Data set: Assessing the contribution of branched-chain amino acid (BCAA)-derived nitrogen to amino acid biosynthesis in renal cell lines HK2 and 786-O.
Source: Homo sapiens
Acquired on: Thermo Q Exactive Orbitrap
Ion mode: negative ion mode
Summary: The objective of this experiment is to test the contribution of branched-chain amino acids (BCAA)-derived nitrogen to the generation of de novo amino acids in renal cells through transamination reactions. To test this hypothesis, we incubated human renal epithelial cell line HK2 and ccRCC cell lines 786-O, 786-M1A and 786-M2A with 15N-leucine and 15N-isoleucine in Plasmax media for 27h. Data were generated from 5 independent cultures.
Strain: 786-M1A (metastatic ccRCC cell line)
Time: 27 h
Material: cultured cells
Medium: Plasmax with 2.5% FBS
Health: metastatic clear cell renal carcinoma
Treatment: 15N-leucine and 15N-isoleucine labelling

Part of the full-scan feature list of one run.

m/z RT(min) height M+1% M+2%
107.050 9.02 1.4e5 - -
106.980 9.02 1.3e5 - -
112.040 9.02 1.1e5 - -
113.060 9.02 9.3e4 - -
94.993 9.02 9.3e4 - -
479.922 9.02 8.7e4 - -
167.997 9.02 7.1e4 - -
215.055 9.02 5.3e4 - -
84.009 9.05 4.5e5 - -
167.057 9.05 1.4e5 - -
92.025 9.05 7.6e4 - -
261.149 9.05 5.0e4 - -
123.993 9.07 3.9e5 - -
310.996 9.07 1.9e5 - -
123.969 9.07 1.4e5 - -
382.047 9.07 9.6e4 - -
124.025 9.07 8.4e4 - -
286.977 9.07 7.7e4 - -
124.014 9.09 1.9e5 - -
690.010 9.09 1.1e5 - -
367.104 9.09 5.5e4 - -
165.995 9.09 4.8e4 - -
121.991 9.11 5.6e4 - -
130.050 9.13 5.0e5 - -
178.815 9.13 2.6e5 - -
453.926 9.13 1.7e5 24 -
139.023 9.13 6.2e4 - -
604.988 9.13 5.9e4 - -
103.999 9.15 5.4e5 - -
124.121 9.15 1.8e5 - -
216.830 9.15 1.8e5 - -
376.967 9.15 1.4e5 - -
213.078 9.15 1.3e5 - -
180.812 9.15 1.2e5 - -
93.019 9.15 1.0e5 - -
149.060 9.15 7.1e4 - -
507.148 9.15 5.4e4 - -
670.959 9.15 5.1e4 - -
89.024 9.18 4.3e5 - -
251.164 9.18 1.8e5 - -
176.817 9.18 1.6e5 - -
416.960 9.18 9.0e4 - -
523.963 9.18 8.9e4 - -
222.764 9.18 5.1e4 - -
224.762 9.18 4.8e4 - -
116.928 9.20 6.2e5 - -
88.040 9.20 2.8e5 - -
436.112 9.20 2.2e5 19 -
219.164 9.20 9.5e4 - -
229.971 9.20 7.8e4 - -
127.006 9.20 6.8e4 - -
482.931 9.20 5.8e4 - -
260.979 9.22 3.2e5 - -
269.963 9.22 1.7e5 - -
254.881 9.22 1.6e5 - -
130.061 9.22 1.1e5 - -
162.959 9.22 1.0e5 - -
335.935 9.22 1.0e5 - -
273.882 9.22 8.1e4 - -
219.207 9.22 5.2e4 - -
113.024 9.24 2.5e5 - -
265.047 9.24 1.4e5 - -
219.186 9.24 9.2e4 - -
288.908 9.24 6.1e4 - -
332.858 9.24 5.9e4 - -
187.097 9.24 5.3e4 - -
206.046 9.24 5.3e4 - -
236.952 9.24 5.2e4 - -
441.899 9.24 5.1e4 - -
219.140 9.24 4.8e4 - -
242.051 9.26 6.0e5 7 -
272.882 9.26 2.8e5 - -
313.930 9.26 2.4e5 19 -
286.911 9.26 1.5e5 - -
78.919 9.26 1.4e5 - -
252.883 9.26 1.2e5 - -
188.939 9.26 7.0e4 - -
94.983 9.26 6.1e4 - -
209.933 9.26 5.6e4 - -
80.917 9.28 1.7e5 - -
119.035 9.28 1.3e5 - -
146.965 9.28 1.2e5 - -
228.931 9.28 1.1e5 - -
234.921 9.28 1.0e5 - -
117.928 9.28 9.3e4 - -
94.993 9.28 9.3e4 - -
292.891 9.28 9.2e4 - -
277.047 9.28 7.1e4 - -
196.903 9.28 6.8e4 - -
261.978 9.28 6.7e4 - -
179.055 9.30 4.5e5 - -
235.953 9.30 3.4e5 - -
233.923 9.30 2.0e5 - -
310.901 9.30 1.7e5 22 -
87.008 9.30 1.2e5 - -
216.036 9.30 8.9e4 - -
140.919 9.30 8.7e4 - -
192.911 9.30 7.1e4 - -
299.040 9.30 5.6e4 - -
172.949 9.30 5.3e4 - -
